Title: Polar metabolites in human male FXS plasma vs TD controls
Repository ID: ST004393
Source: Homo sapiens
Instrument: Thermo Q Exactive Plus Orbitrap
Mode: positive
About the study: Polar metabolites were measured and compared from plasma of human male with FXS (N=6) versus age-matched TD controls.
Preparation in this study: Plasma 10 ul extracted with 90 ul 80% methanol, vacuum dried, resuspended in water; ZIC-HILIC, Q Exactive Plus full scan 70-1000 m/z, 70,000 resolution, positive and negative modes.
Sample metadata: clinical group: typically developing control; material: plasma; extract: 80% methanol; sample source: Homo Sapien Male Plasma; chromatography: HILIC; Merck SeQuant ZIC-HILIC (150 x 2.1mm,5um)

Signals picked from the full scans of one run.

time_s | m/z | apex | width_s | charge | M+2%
440 | 180.102 | 9.9e4 | 30 | - | -
440 | 208.133 | 9.9e4 | 30 | - | -
440 | 203.102 | 9.0e4 | 23 | - | -
440 | 192.138 | 8.4e4 | 19 | - | -
440 | 148.087 | 7.7e4 | 16 | - | -
440 | 143.118 | 7.5e4 | 31 | - | -
440 | 148.060 | 7.0e4 | 9 | - | -
442 | 169.097 | 2.0e5 | 71 | - | -
442 | 182.129 | 1.7e5 | 13 | - | -
442 | 118.091 | 1.5e5 | 37 | - | -
442 | 195.122 | 1.5e5 | 71 | - | -
442 | 193.133 | 1.3e5 | 43 | - | -
442 | 198.080 | 1.3e5 | 37 | - | -
442 | 126.895 | 1.1e5 | 13 | - | -
442 | 146.165 | 1.1e5 | 9 | - | -
442 | 264.191 | 7.9e4 | 9 | - | -
442 | 137.107 | 7.7e4 | 10 | - | -
442 | 196.060 | 7.5e4 | 7 | - | -
442 | 141.006 | 6.7e4 | 21 | - | -
442 | 164.082 | 6.1e4 | 24 | - | -
442 | 142.123 | 6.0e4 | 19 | - | -
442 | 198.112 | 5.6e4 | 9 | - | -
442 | 188.139 | 4.8e4 | 9 | - | -
443 | 263.123 | 5.2e5 | 16 | 1 | -
443 | 127.050 | 2.4e5 | 14 | - | -
443 | 185.056 | 2.3e5 | 9 | - | -
443 | 124.897 | 7.8e4 | 13 | - | -
443 | 89.071 | 7.4e4 | 19 | - | -
443 | 114.128 | 7.1e4 | 11 | - | -
443 | 703.573 | 6.0e4 | 7 | - | -
443 | 167.093 | 5.8e4 | 13 | - | -
443 | 150.128 | 5.5e4 | 20 | - | -
443 | 116.127 | 4.9e4 | 14 | - | -
444 | 300.165 | 1.6e5 | 9 | - | -
444 | 279.159 | 1.2e5 | 77 | - | -
444 | 152.071 | 1.2e5 | 41 | - | -
444 | 210.112 | 8.6e4 | 31 | - | -
444 | 333.168 | 7.4e4 | 20 | - | -
444 | 158.118 | 6.5e4 | 9 | - | -
444 | 97.040 | 5.4e4 | 10 | - | -
444 | 117.066 | 4.6e4 | 14 | - | -
446 | 194.084 | 5.0e5 | 41 | - | -
446 | 168.076 | 3.7e5 | 10 | - | -
446 | 203.139 | 3.2e5 | 19 | - | -
446 | 213.094 | 1.8e5 | 21 | - | -
446 | 222.116 | 1.1e5 | 33 | - | -
446 | 348.070 | 1.0e5 | 19 | - | -
446 | 163.133 | 6.0e4 | 11 | - | -
447 | 228.232 | 1.4e5 | 125 | - | -
447 | 124.039 | 8.0e4 | 40 | - | -
447 | 177.139 | 5.8e4 | 20 | - | -
447 | 217.118 | 4.9e4 | 13 | - | -
447 | 209.128 | 4.7e4 | 14 | - | -
447 | 188.071 | 4.4e4 | 10 | - | -
447 | 124.052 | 4.1e4 | 7 | - | -
449 | 262.128 | 3.9e5 | 11 | - | -
449 | 156.984 | 3.6e5 | 17 | - | -
449 | 336.052 | 1.4e5 | 10 | - | -
449 | 164.092 | 1.2e5 | 53 | - | -
449 | 94.065 | 1.0e5 | 31 | - | -
449 | 284.133 | 9.9e4 | 16 | - | -
449 | 287.044 | 8.6e4 | 7 | - | -
449 | 168.065 | 7.2e4 | 27 | - | -
449 | 210.076 | 6.9e4 | 13 | - | -
450 | 239.106 | 4.0e5 | 17 | - | -
450 | 338.049 | 3.2e5 | 9 | - | -
450 | 446.053 | 2.4e5 | 10 | - | -
450 | 715.063 | 2.4e5 | 10 | - | -
450 | 198.010 | 2.3e5 | 19 | - | -
450 | 448.050 | 2.0e5 | 7 | - | -
450 | 444.056 | 1.8e5 | 13 | - | -
450 | 177.043 | 1.5e5 | 9 | - | -
450 | 497.059 | 1.5e5 | 7 | - | -
450 | 158.981 | 1.4e5 | 17 | - | -
450 | 709.072 | 1.3e5 | 7 | - | -
450 | 342.044 | 7.4e4 | 7 | - | -
450 | 142.050 | 7.2e4 | 26 | - | -
450 | 442.059 | 7.0e4 | 6 | - | -
450 | 108.045 | 6.1e4 | 21 | - | -
450 | 83.050 | 5.9e4 | 13 | - | -
450 | 192.086 | 5.6e4 | 7 | - | -
452 | 713.066 | 2.7e5 | 10 | - | -
452 | 711.069 | 2.3e5 | 10 | - | -
452 | 340.047 | 2.2e5 | 10 | - | -
452 | 179.040 | 1.6e5 | 10 | - | -
452 | 499.056 | 1.6e5 | 9 | - | -
452 | 717.060 | 1.4e5 | 7 | - | -
452 | 204.086 | 1.3e5 | 26 | - | -
452 | 285.047 | 1.2e5 | 9 | - | -
452 | 189.087 | 1.2e5 | 24 | - | -
452 | 501.053 | 1.2e5 | 9 | - | -
452 | 391.053 | 1.1e5 | 6 | - | -
452 | 111.044 | 9.1e4 | 30 | - | -
452 | 393.050 | 9.0e4 | 9 | - | -
452 | 719.057 | 8.1e4 | 7 | - | -
452 | 119.049 | 8.0e4 | 19 | - | -
452 | 503.051 | 7.6e4 | 6 | - | -
452 | 200.007 | 7.5e4 | 14 | - | -
453 | 160.060 | 2.2e5 | 16 | - | -
453 | 212.103 | 2.1e5 | 17 | - | -
453 | 283.049 | 9.7e4 | 7 | - | -
453 | 302.071 | 7.2e4 | 7 | - | -
454 | 239.139 | 5.0e5 | 30 | 1 | -
454 | 134.081 | 4.4e5 | 14 | - | -
454 | 188.103 | 3.9e5 | 13 | - | -
454 | 137.046 | 2.7e5 | 23 | - | -
454 | 212.084 | 2.7e5 | 21 | - | -
454 | 248.113 | 2.6e5 | 11 | - | -
454 | 274.091 | 2.6e5 | 14 | - | -
454 | 217.081 | 2.6e5 | 13 | - | -
454 | 332.982 | 1.7e5 | 16 | - | -
454 | 269.101 | 1.2e5 | 44 | - | -
454 | 212.108 | 1.0e5 | 14 | - | -
454 | 147.076 | 1.0e5 | 24 | - | -
454 | 236.089 | 9.2e4 | 13 | - | -
454 | 383.217 | 7.9e4 | 21 | - | -
454 | 188.092 | 7.0e4 | 7 | - | -
454 | 154.050 | 6.7e4 | 13 | - | -
454 | 365.206 | 6.6e4 | 21 | - | -
456 | 282.118 | 4.6e5 | 11 | - | -
456 | 234.097 | 2.9e5 | 10 | - | -
456 | 137.059 | 1.9e5 | 37 | - | -
456 | 204.123 | 1.5e5 | 20 | - | -
456 | 152.057 | 1.1e5 | 24 | - | -
456 | 336.977 | 1.0e5 | 11 | - | -
456 | 140.071 | 8.3e4 | 10 | - | -
456 | 479.191 | 7.3e4 | 13 | - | -
456 | 258.109 | 7.0e4 | 13 | - | -
456 | 114.128 | 6.5e4 | 9 | - | -
456 | 82.945 | 5.8e4 | 20 | - | -
457 | 205.068 | 4.3e5 | 11 | - | -
457 | 139.086 | 2.8e5 | 152 | - | -
457 | 334.979 | 1.7e5 | 14 | - | -
457 | 118.090 | 1.4e5 | 23 | - | -
457 | 277.199 | 1.2e5 | 33 | - | -
457 | 216.086 | 1.1e5 | 16 | - | -
457 | 154.086 | 9.7e4 | 37 | - | -
457 | 151.061 | 9.7e4 | 30 | - | -
457 | 257.061 | 9.3e4 | 14 | - | -
457 | 182.033 | 7.5e4 | 20 | - | -
457 | 161.096 | 7.1e4 | 24 | - | -
457 | 71.061 | 6.6e4 | 29 | - | -
457 | 230.186 | 6.1e4 | 20 | - | -
457 | 703.573 | 5.7e4 | 11 | - | -
457 | 147.091 | 5.5e4 | 9 | - | -
459 | 284.196 | 2.2e5 | 14 | - | -
459 | 205.118 | 2.0e5 | 14 | - | -
459 | 157.133 | 1.7e5 | 78 | - | -
459 | 159.076 | 1.3e5 | 26 | - | -
459 | 80.948 | 1.2e5 | 33 | - | -
459 | 194.093 | 1.1e5 | 53 | - | -
459 | 209.092 | 1.0e5 | 29 | - | -
459 | 310.114 | 1.0e5 | 37 | - | -
459 | 304.100 | 7.5e4 | 7 | - | -
459 | 197.092 | 7.0e4 | 21 | - | -
459 | 112.039 | 6.3e4 | 30 | - | -
460 | 190.107 | 2.3e5 | 65 | - | -
460 | 201.123 | 2.1e5 | 74 | - | -
460 | 166.134 | 1.7e5 | 19 | - | -
460 | 428.275 | 1.6e5 | 13 | - | -
460 | 143.154 | 1.5e5 | 16 | - | -
460 | 247.140 | 1.4e5 | 9 | - | -
460 | 184.144 | 9.4e4 | 14 | - | -
460 | 177.087 | 9.4e4 | 9 | - | -
460 | 171.076 | 8.7e4 | 31 | - | -
460 | 72.045 | 8.5e4 | 34 | - | -
460 | 153.121 | 8.2e4 | 19 | - | -
460 | 174.102 | 7.9e4 | 17 | - | -
460 | 179.081 | 7.5e4 | 20 | - | -
460 | 190.050 | 7.5e4 | 21 | - | -
462 | 120.102 | 1.4e5 | 71 | - | -
462 | 296.020 | 1.2e5 | 9 | - | -
462 | 134.118 | 8.0e4 | 29 | - | -
463 | 297.005 | 2.9e5 | 16 | - | -
463 | 299.002 | 1.8e5 | 16 | - | -
463 | 173.165 | 1.7e5 | 14 | - | -
463 | 185.128 | 8.1e4 | 30 | - | -
463 | 186.160 | 7.3e4 | 27 | - | -
463 | 147.149 | 6.8e4 | 13 | - | -
464 | 158.129 | 3.7e5 | 41 | - | -
464 | 176.118 | 2.8e5 | 50 | - | -
464 | 133.097 | 2.2e5 | 43 | - | -
464 | 183.113 | 2.0e5 | 28 | - | -
464 | 227.063 | 1.7e5 | 13 | - | -
464 | 168.113 | 1.4e5 | 65 | - | -
464 | 167.118 | 1.0e5 | 24 | - | -
464 | 135.092 | 1.0e5 | 30 | - | -
464 | 191.081 | 9.7e4 | 34 | - | -
464 | 292.102 | 6.2e4 | 7 | - | -
466 | 180.086 | 2.1e5 | 51 | - | -
466 | 948.713 | 2.1e5 | 16 | - | -
466 | 385.003 | 1.5e5 | 26 | - | -
466 | 193.154 | 1.5e5 | 48 | - | -
466 | 199.108 | 1.5e5 | 24 | - | -
466 | 110.067 | 1.4e5 | 13 | - | -
466 | 198.043 | 1.4e5 | 10 | - | -
466 | 165.113 | 1.4e5 | 38 | - | -
466 | 316.190 | 1.3e5 | 11 | - | -
466 | 161.128 | 1.2e5 | 30 | - | -
466 | 215.139 | 1.2e5 | 14 | - | -
